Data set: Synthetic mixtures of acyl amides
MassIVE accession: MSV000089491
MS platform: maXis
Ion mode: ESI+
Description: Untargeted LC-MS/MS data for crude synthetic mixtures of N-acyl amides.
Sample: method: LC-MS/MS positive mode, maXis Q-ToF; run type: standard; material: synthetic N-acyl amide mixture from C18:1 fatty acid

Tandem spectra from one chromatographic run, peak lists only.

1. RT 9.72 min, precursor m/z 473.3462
109.0641	2
123.0423	10
137.0574	3
165.0539	3
179.0705	3
188.0681	2
189.0712	3
193.0832	2
197.0786	3
207.0957	3
221.1149	3
237.1113	3
415.1953	3
417.3632	5
471.3634	3
473.3464	100

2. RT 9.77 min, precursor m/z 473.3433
123.0420	5
181.0882	2
188.0691	3
197.0778	3
209.0783	3
210.0798	3
221.1103	2
223.0940	5
237.1107	3
251.1235	3
471.3276	9
473.3447	100

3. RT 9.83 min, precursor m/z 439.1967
95.0838	21
121.0614	23
123.0413	100
125.0209	19
134.1056	16
137.0586	57
139.0748	22
164.0816	22
179.0682	40
181.0821	32
193.0839	39
195.0627	26
195.0990	24
197.0778	20
207.1014	26
209.0797	52
211.0936	19
221.1139	26
235.0913	19
235.1283	23
237.1122	52
251.0883	32
251.1222	19
253.1043	50
261.1406	21
267.1162	20
277.1079	17
277.1369	17
295.1557	19
307.1541	36
319.2244	17
335.1809	24
379.1587	23
380.2162	20
437.2424	43
439.1915	22

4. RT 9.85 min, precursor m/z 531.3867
121.0603	1
123.0407	4
124.0483	2
137.0578	3
164.0855	1
181.0831	4
183.0643	2
195.0999	1
207.0983	1
209.0782	1
210.0856	1
237.1183	2
251.1251	2
253.1053	1
255.1214	1
267.1197	2
271.1181	2
279.1252	1
321.1655	1
329.1639	1
473.3954	1
528.3376	1
529.3110	1
529.4168	4
531.3870	100

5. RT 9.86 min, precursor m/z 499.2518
121.0612	24
123.0411	100
124.0485	17
137.0571	38
145.0920	16
165.0520	19
166.0558	32
169.0467	18
179.0670	21
181.0839	49
193.0814	37
195.0966	33
197.0775	21
205.0862	22
209.0745	19
223.0923	27
235.0956	33
235.1285	33
237.1069	52
237.1460	26
239.0914	18
251.1259	21
253.1059	16
255.1180	19
267.1243	29
295.1538	29
309.1682	18
311.1821	18
313.1612	21
325.1651	28
341.1603	17
369.1859	21
445.3644	17
497.2847	31

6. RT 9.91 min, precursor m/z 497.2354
123.0413	78
137.0567	20
137.0988	28
139.0750	20
163.0714	32
164.0793	24
167.0661	26
179.0678	50
181.0814	51
193.0847	22
195.0983	28
197.0814	55
207.1061	20
209.0794	37
221.1161	28
223.0956	29
235.1274	32
237.1087	100
239.1315	22
249.1107	26
251.1253	25
253.1023	30
255.1212	32
265.1035	31
267.1216	34
277.1397	39
293.1363	34
293.1764	30
295.1505	28
307.1454	24
309.1712	31
323.1469	20
351.1709	25
494.5641	51
495.2172	31
495.3293	20

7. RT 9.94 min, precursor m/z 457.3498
109.0659	2
123.0398	10
123.0812	3
137.0574	7
137.0963	2
179.0658	3
181.0819	6
193.0781	2
195.1008	3
197.0779	7
209.0814	4
221.0792	3
223.0933	3
225.0756	2
237.1116	9
239.1265	2
253.1065	4
253.1376	3
255.1190	4
261.1333	3
267.1212	2
291.1188	2
311.1471	4
321.1727	2
369.1945	2
400.2285	2
455.3318	3
457.3512	100

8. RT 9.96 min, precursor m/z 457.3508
121.0637	3
123.0427	6
123.0807	2
165.0496	2
179.0664	3
179.1038	3
181.0853	7
183.0609	2
193.0799	3
193.1211	3
197.0792	6
209.0797	4
223.0975	2
239.0920	3
251.1277	2
253.1076	4
255.1177	3
267.1237	2
277.1426	2
295.1188	2
455.2237	3
455.3225	3
457.3505	100

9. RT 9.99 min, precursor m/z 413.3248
120.0786	3
123.0404	5
152.0498	3
163.0705	3
193.0832	3
197.0749	4
209.0765	6
237.1091	4
249.1105	2
281.1416	3
283.1193	3
411.1603	2
413.3239	100

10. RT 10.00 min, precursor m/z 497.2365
121.0597	31
123.0409	100
124.0455	28
137.0549	29
138.0639	21
165.0500	29
169.0484	21
177.0883	23
179.0663	36
179.1054	54
181.0836	70
193.0833	36
195.0996	24
197.0792	54
209.0775	48
221.1160	23
223.1004	20
235.0945	21
237.1092	87
239.0898	42
251.1263	39
255.1188	24
267.1192	39
277.1779	24
279.1177	29
283.1740	23
293.1400	22
295.1512	23
309.1324	21
311.1442	32
367.1644	23
369.1872	22
494.5608	77
495.2180	40
495.2577	38
497.2422	36

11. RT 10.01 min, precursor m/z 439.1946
123.0403	100
137.0569	20
163.0755	24
164.0823	35
177.0912	17
179.0676	29
179.1050	26
181.0837	45
193.0830	76
195.1001	39
197.0791	22
207.0978	25
209.0799	47
221.1145	18
223.0918	21
225.0744	18
235.0924	16
235.1292	50
237.1102	37
238.1080	17
249.1080	16
251.0899	40
251.1240	22
253.1389	20
255.1138	18
267.1149	26
295.1534	18
307.1505	35
323.1475	17
351.1749	16
436.4491	25
437.2279	71
439.1952	44

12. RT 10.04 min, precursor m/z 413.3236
123.0418	10
137.0575	3
194.0870	3
209.0777	13
251.0855	3
265.1041	3
411.2060	4
411.3092	4
413.3229	100

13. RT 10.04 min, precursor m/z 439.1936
123.0401	98
137.0564	72
138.0635	30
163.0719	45
165.0504	32
175.1140	25
177.0919	49
179.0657	74
181.0853	79
183.0649	24
191.0701	35
193.0852	49
195.1008	52
197.0811	45
209.0763	52
221.1126	31
223.0864	47
225.0765	43
235.0969	27
237.1085	90
251.1231	63
253.1386	30
255.1225	38
267.1173	54
277.1418	27
279.1197	25
281.1024	28
293.1704	24
295.1434	25
307.1503	50
349.1600	26
353.1935	29
377.2629	25
437.1778	52
437.2336	100
439.1937	25

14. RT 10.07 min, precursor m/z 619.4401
97.0661	2
123.0410	2
137.0538	2
177.0895	2
179.0698	2
181.0829	4
193.0860	2
209.0796	2
211.0904	2
237.1115	2
253.1406	2
277.1374	2
283.1248	2
285.1306	2
329.1570	2
331.9534	2
345.1477	2
361.1937	2
367.1597	1
393.9727	1
437.2327	1
455.9892	2
475.9908	3
477.9981	5
503.4067	2
540.0040	13
541.0051	2
558.0168	2
559.3932	2
561.3325	2
616.4789	2
617.2854	2
617.3405	3
617.4313	6
617.4748	5
619.4376	100

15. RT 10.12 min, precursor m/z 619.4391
123.0417	7
138.0618	2
165.0480	2
181.0841	2
195.0982	3
197.0753	2
197.1202	2
209.0776	2
211.0952	3
237.1078	2
237.1446	2
281.0936	2
287.9575	2
291.1524	2
295.1533	2
307.1568	2
311.1484	2
313.1606	2
320.2317	2
320.2933	2
323.1479	2
351.9560	2
389.2664	2
391.2093	2
391.2519	2
415.9777	2
455.9816	3
475.9932	4
477.9935	2
540.0053	10
557.4875	2
558.0129	3
617.2845	2
617.4291	5
617.4779	6
619.4396	100

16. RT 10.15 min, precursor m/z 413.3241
123.0407	8
144.0807	4
181.0843	3
195.0986	3
209.0780	11
221.1101	3
223.0909	7
237.1110	4
255.1231	3
265.1050	2
411.1600	2
411.3136	3
413.3237	100

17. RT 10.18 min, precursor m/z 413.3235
105.0699	2
121.0623	3
123.0416	8
165.0578	6
181.0840	6
195.0969	2
209.0834	8
211.0918	2
223.0951	5
253.1453	2
269.0697	2
413.3227	100

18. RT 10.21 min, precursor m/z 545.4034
109.1019	2
123.0422	4
137.0541	2
193.0853	2
195.0999	3
197.0810	2
209.0805	2
211.0944	2
223.0915	2
237.1113	1
251.1242	2
253.1097	2
255.1199	2
265.1021	2
267.1220	2
283.1116	1
283.1571	1
487.4065	2
542.4451	2
543.2667	1
543.3615	2
543.3955	4
543.4444	3
545.4024	100

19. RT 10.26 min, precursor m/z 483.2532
121.0623	37
123.0402	100
137.0581	23
164.0771	25
165.0565	27
179.0710	28
181.0816	44
193.0820	50
195.0973	37
197.0761	35
209.0765	78
221.0812	20
221.1126	27
223.0946	26
235.1302	29
237.1081	83
238.1145	18
239.0869	17
251.0911	18
251.1232	41
255.1224	18
279.1591	24
293.1339	31
295.1501	20
311.1840	17
323.1454	19
323.1828	17
335.1815	29
351.1814	29
367.1719	23
481.2629	47

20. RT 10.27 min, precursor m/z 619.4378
123.0417	6
137.0575	1
181.0847	2
191.0677	1
195.1020	2
209.0757	2
235.1288	2
237.1106	4
251.1231	1
275.1260	1
295.1200	2
295.1507	2
329.1574	2
331.1480	2
338.3384	1
351.2072	2
355.3717	4
393.9698	2
415.9730	1
455.9828	2
477.9831	3
540.0023	8
557.3495	1
558.0236	2
559.4726	2
616.4338	1
617.3269	1
617.3585	2
617.4248	3
617.4896	3
619.4377	100

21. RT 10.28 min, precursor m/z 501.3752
123.0401	6
137.0564	3
179.0694	2
179.1016	3
181.0847	4
183.0650	2
193.0854	2
195.0991	4
197.0778	2
209.0844	3
211.0947	2
223.0944	3
235.1280	2
237.1117	5
239.0844	2
253.1415	3
255.1195	2
267.1184	1
269.1339	2
279.1195	2
283.1151	1
295.1523	3
369.1860	2
498.4167	1
499.2609	2
499.3620	2
499.4134	2
501.3745	100

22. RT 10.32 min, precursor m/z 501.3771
121.0602	1
123.0419	6
137.0577	3
139.0719	1
155.0674	2
179.0695	2
180.0728	2
181.0838	3
195.0991	3
197.0790	3
197.1111	1
209.0810	3
209.1155	2
221.1101	2
223.0950	1
235.1290	2
237.1110	4
251.1252	1
253.1039	2
255.1228	2
256.1228	1
269.1411	2
281.0987	1
305.1608	2
307.1514	2
361.2695	1
499.2552	2
499.3000	2
499.3674	2
501.3775	100

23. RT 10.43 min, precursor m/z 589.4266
123.0408	6
123.0801	2
124.0491	3
137.0594	2
138.0640	2
153.0533	2
179.0672	4
181.0839	3
197.0782	5
207.0963	2
209.0786	3
211.0932	2
237.1069	3
239.0901	2
253.1090	2
255.1192	2
256.1241	2
269.1436	2
293.1476	2
313.1610	2
341.1587	3
455.2190	2
501.4316	2
529.4576	4
530.4614	3
531.4042	2
586.4749	3
586.5669	2
587.3110	2
587.3547	2
587.4958	13
589.4271	100

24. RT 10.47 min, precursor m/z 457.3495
121.0636	3
123.0402	8
137.0564	3
139.0750	2
155.0681	1
179.0676	1
181.0789	2
183.0621	1
193.0829	3
195.0949	3
197.0787	2
209.0778	3
221.1152	2
255.1180	2
261.1276	1
267.1180	2
269.1364	1
295.1506	2
323.1426	2
329.1564	2
455.2389	2
455.2996	2
457.3510	100

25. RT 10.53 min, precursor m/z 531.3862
123.0400	2
137.0573	2
164.0826	1
179.0666	1
193.0832	1
195.1011	1
197.0783	1
237.1121	1
245.0733	1
251.1270	1
253.1015	1
255.1197	2
313.1242	1
349.1865	1
361.2296	1
399.2066	1
473.3485	1
528.4474	1
529.2777	1
529.3387	1
529.3807	1
529.4596	27
531.3871	100

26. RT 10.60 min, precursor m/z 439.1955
121.0605	26
123.0407	77
137.0555	48
163.0726	59
165.0901	18
177.0874	58
179.0680	29
179.1019	20
181.0835	28
193.0835	35
195.1003	38
197.0809	31
207.1014	25
207.1395	20
209.0757	44
223.0968	36
235.0982	24
235.1360	26
237.1120	100
249.1089	27
251.0850	19
251.1258	57
253.1052	37
265.1067	28
267.1209	42
279.1210	20
294.1377	18
297.1281	21
307.1481	36
309.1662	24
311.1466	32
349.1993	21
379.1389	20
381.1549	19
437.1804	40
437.2212	44

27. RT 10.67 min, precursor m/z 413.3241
121.0635	4
123.0415	7
124.0881	2
137.0542	2
165.0491	2
179.0635	3
181.0827	2
183.0622	3
209.0781	8
219.1011	2
221.1139	2
223.0924	5
237.1054	2
251.0898	2
253.1024	2
255.1216	4
279.1566	2
281.1150	3
337.1534	2
411.1959	3
413.3241	100

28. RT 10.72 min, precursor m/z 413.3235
121.0620	3
123.0412	5
123.0811	2
138.0613	2
165.0539	3
179.0674	2
179.1061	2
181.0468	2
183.0633	2
195.0992	3
209.0784	8
223.0928	4
235.1303	2
237.1080	2
251.1230	2
267.1193	3
281.1344	3
295.1547	2
411.2323	3
413.3245	100

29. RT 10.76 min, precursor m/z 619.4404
123.0409	2
137.0565	2
153.0529	1
165.0541	1
165.0872	1
181.0806	2
195.0981	2
197.0751	1
207.0998	1
209.0800	2
221.1187	1
223.0916	1
235.1330	1
237.1062	1
249.1443	1
261.1503	1
263.1298	1
267.1247	1
277.1054	1
295.1503	1
329.1566	2
337.1674	2
339.1344	1
347.2507	1
349.1668	1
357.1533	1
383.1729	1
391.2185	1
457.9937	1
540.0076	2
558.0106	2
616.5399	1
617.3448	1
617.4213	2
617.4841	3
619.4395	100

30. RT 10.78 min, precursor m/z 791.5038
123.0407	1
137.0565	2
165.0867	1
175.9799	1
181.0851	1
193.0837	1
195.0972	1
197.0743	1
209.0777	1
223.0963	1
263.0130	1
283.1144	1
311.1491	1
312.1547	1
325.1666	1
329.1628	1
362.2485	2
363.2507	1
374.2679	7
375.2668	2
381.1900	1
406.2409	1
408.2547	4
415.1909	1
427.2250	1
431.2127	1
440.2276	10
441.2278	3
442.2284	2
482.2509	2
493.2397	1
527.2587	17
528.2618	4
529.2517	2
789.6247	1
791.5043	100
